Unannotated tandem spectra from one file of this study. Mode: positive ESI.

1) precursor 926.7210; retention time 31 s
810.515:94 591.371:74 546.347:100 523.264:65 516.320:74 503.309:99 485.291:65 459.279:100 458.305:71 455.022:61 414.270:82

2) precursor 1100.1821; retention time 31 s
1004.621:68 995.601:70 854.532:94 573.350:69 524.844:56 487.770:75 438.284:59 415.254:100 414.276:65

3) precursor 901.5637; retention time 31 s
899.542:92 872.548:80 854.539:82 767.478:87 722.447:71 669.332:62 661.398:81 635.390:100 634.399:89 590.374:77 547.342:68 529.325:84 520.333:85 503.308:75 486.308:66 441.272:73 415.261:82 414.275:59

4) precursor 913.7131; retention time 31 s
854.558:100 758.066:99 696.439:99 590.373:88 547.339:92 529.323:95 439.260:76

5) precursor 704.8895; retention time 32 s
488.466:100

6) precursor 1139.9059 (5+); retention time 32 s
1471.895:100 1201.530:66 444.901:58 397.245:63

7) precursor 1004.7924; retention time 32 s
971.678:84 925.590:100 883.104:79 652.411:80 503.311:76 486.041:75 485.300:87 405.239:67

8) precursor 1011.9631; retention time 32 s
441.274:52 405.011:100

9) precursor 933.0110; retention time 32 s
415.530:58 415.255:100

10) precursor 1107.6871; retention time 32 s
942.604:100 772.320:67 722.445:66 682.578:56 441.273:68

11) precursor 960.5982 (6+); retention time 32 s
4476.706:100 4467.253:90 3307.948:77 1501.181:72 1092.661:63 868.936:79 862.718:77 742.147:61 492.862:54 406.262:54 397.245:58

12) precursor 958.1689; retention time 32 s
860.114:100 576.419:90 540.993:85

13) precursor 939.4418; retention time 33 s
612.803:99 491.430:100 478.054:80

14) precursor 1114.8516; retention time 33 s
650.138:100 624.236:82 416.327:87 407.958:76

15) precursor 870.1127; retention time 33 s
822.062:100 470.919:75

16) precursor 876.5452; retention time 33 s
801.252:98 764.775:94 618.902:100 584.173:100

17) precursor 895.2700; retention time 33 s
679.158:84 472.280:100

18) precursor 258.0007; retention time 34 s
184.073:4 125.000:4 104.107:100 86.096:3

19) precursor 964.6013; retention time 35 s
559.437:100 554.744:90 540.550:95 523.184:90 454.725:81

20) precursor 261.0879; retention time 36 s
261.089:100 220.986:1 220.020:4 202.887:1 199.979:7 198.975:6 168.983:2 167.980:5 150.014:2 135.003:15 134.019:4 105.111:7 104.992:2 104.107:7 82.945:7 80.948:1

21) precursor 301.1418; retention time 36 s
301.142:100 254.900:22 242.001:4 198.975:16 186.912:32 176.066:12 176.042:6 176.029:5 165.988:18 165.034:6 164.931:16 164.030:5 150.014:4 96.922:53

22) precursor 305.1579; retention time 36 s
305.157:100 264.081:5 246.868:3 246.019:5 244.871:3 177.024:7 169.986:3 131.949:1 120.003:1 113.843:1 110.005:1 107.942:1 63.905:1 52.034:1

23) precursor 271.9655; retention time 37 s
271.965:21 214.006:100 136.006:5 135.977:26 135.003:2

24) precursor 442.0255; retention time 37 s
396.019:3 374.037:100

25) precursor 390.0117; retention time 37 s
390.011:100 264.083:2 254.900:14 254.135:1 195.062:2

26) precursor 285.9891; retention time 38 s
228.038:76 226.923:18 218.860:3 190.947:3 180.904:3 168.964:58 160.034:3 150.014:100 149.993:65 120.003:3 86.096:3 80.948:4

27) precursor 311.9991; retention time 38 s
311.998:5 252.926:4 244.011:100 228.038:27 214.006:4 184.938:87 176.066:48 176.043:19 176.029:7 176.009:11 168.964:18 164.930:18 86.096:5

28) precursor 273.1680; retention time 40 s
273.167:100 273.134:5

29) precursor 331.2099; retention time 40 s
331.209:100 262.845:2 249.934:1 201.031:1 52.083:1

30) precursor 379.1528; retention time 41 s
379.150:100 244.012:20 114.927:11 106.951:25

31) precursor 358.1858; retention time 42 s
184.074:100 175.119:8

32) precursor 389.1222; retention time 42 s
389.121:6 206.055:100 146.982:11 104.107:45 86.097:2

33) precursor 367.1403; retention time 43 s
367.140:11 184.074:100 104.107:53

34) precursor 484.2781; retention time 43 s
484.278:100 351.240:8 346.232:2 146.137:2 84.081:3

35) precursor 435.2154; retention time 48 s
435.214:100 298.304:4 273.333:6 92.871:5

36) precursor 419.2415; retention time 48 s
419.241:100 117.851:2 72.353:1

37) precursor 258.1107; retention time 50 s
258.111:43 184.074:4 125.000:4 104.107:100

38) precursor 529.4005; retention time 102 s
529.398:3 184.074:100

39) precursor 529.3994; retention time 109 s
529.400:19 511.390:7 184.074:100 104.107:33

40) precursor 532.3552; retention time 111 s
532.351:37 487.300:44 437.175:28 431.233:96 375.173:100 331.358:24 186.077:28 104.107:52 88.953:23

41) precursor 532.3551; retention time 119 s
431.233:100 424.327:24 405.440:19 386.765:20 375.173:46 361.087:19 104.107:23

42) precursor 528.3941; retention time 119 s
528.391:27 510.385:9 233.904:6 201.049:5 184.073:100 134.048:5 104.107:75 66.905:4

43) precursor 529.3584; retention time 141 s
408.292:27 184.074:3 164.983:2 122.071:100 82.935:2 63.928:2

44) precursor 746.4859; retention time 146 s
650.130:18 599.321:100 543.261:69 527.301:23 513.381:18 505.207:19 487.195:100 395.206:26 377.196:27 323.186:26 321.133:23 309.862:20 249.255:19 151.831:20 131.937:18 83.111:17 52.005:14

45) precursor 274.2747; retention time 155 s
274.274:100 208.420:1 147.717:1 126.425:1 125.087:1 90.153:1

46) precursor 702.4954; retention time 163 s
155.548:100 147.878:93 140.600:95 89.041:81 77.543:82 76.723:86 64.723:85 61.509:84 55.582:80 52.239:75

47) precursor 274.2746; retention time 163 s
274.274:100 184.493:1 181.034:1 118.386:1 111.448:1 91.368:2

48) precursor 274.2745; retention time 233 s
274.274:100 133.401:1 91.375:2

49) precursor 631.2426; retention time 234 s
496.556:4 370.061:4 352.969:4 262.897:57 205.888:5 164.921:100 70.038:4 54.017:3

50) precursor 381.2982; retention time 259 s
381.298:100 282.881:7 101.025:5 84.069:5

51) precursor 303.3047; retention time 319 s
303.307:100 222.145:9 215.870:9 164.931:14 141.864:10 135.117:11 130.146:9 81.940:9 71.018:10 50.971:7

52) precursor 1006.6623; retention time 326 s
884.506:10 747.372:14 731.410:13 691.306:48 653.258:63 635.248:100 619.289:14 599.320:54 581.314:14 563.223:40 543.257:41 527.299:14 487.198:72 471.237:37 469.187:22 415.175:60 377.196:22 321.133:20

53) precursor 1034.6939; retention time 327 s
693.933:100 418.912:93 126.849:92 89.092:77

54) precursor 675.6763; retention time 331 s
562.459:5 540.706:6 338.342:100 321.315:30 303.305:18 203.082:4 186.077:7 185.077:19 184.074:91 162.066:4 149.133:4 135.117:4 111.117:4 97.101:4 71.086:4 67.050:4 59.049:17 57.070:4

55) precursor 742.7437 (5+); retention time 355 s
1591.912:11 644.771:12 626.748:11 546.788:100 528.777:57 510.774:8 324.874:7 312.207:7 264.856:6

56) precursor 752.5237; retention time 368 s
184.074:100 95.310:3 86.755:3 84.350:3 66.869:3 64.435:3 59.050:3 54.711:2

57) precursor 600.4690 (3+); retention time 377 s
1764.263:7 1161.495:8 1102.171:8 900.789:7 662.001:6 415.252:48 404.847:100 386.838:32 304.122:6 263.520:5 212.197:5 198.212:4 196.815:5 190.936:5 177.112:6 133.086:24

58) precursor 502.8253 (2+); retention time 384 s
986.092:4 941.669:3 907.808:3 477.975:3 451.344:3 404.848:66 388.129:3 386.837:100 368.826:22 306.871:7 284.889:58 266.878:15 184.376:3 164.930:24 88.112:18

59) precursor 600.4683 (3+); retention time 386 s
1398.199:9 709.651:9 658.866:9 615.517:8 500.055:9 489.844:7 453.650:9 415.254:47 404.848:100 395.446:7 386.838:14 318.966:8 281.752:8 252.914:6 217.658:6 216.966:8 200.493:7 133.085:28

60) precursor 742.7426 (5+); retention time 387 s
972.927:8 658.844:9 644.769:17 546.792:100 528.779:45 372.047:7 343.000:7 304.379:7

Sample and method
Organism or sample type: Homo sapiens
Instrument: Thermo Q Exactive Orbitrap
Study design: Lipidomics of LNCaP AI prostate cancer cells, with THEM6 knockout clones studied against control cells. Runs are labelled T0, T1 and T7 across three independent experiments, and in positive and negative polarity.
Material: LNCaP AI cells
Method: positive polarity, reversed-phase C18
Extract: butanol-methanol (1:1)
Strain: LNCaP AI
Sample: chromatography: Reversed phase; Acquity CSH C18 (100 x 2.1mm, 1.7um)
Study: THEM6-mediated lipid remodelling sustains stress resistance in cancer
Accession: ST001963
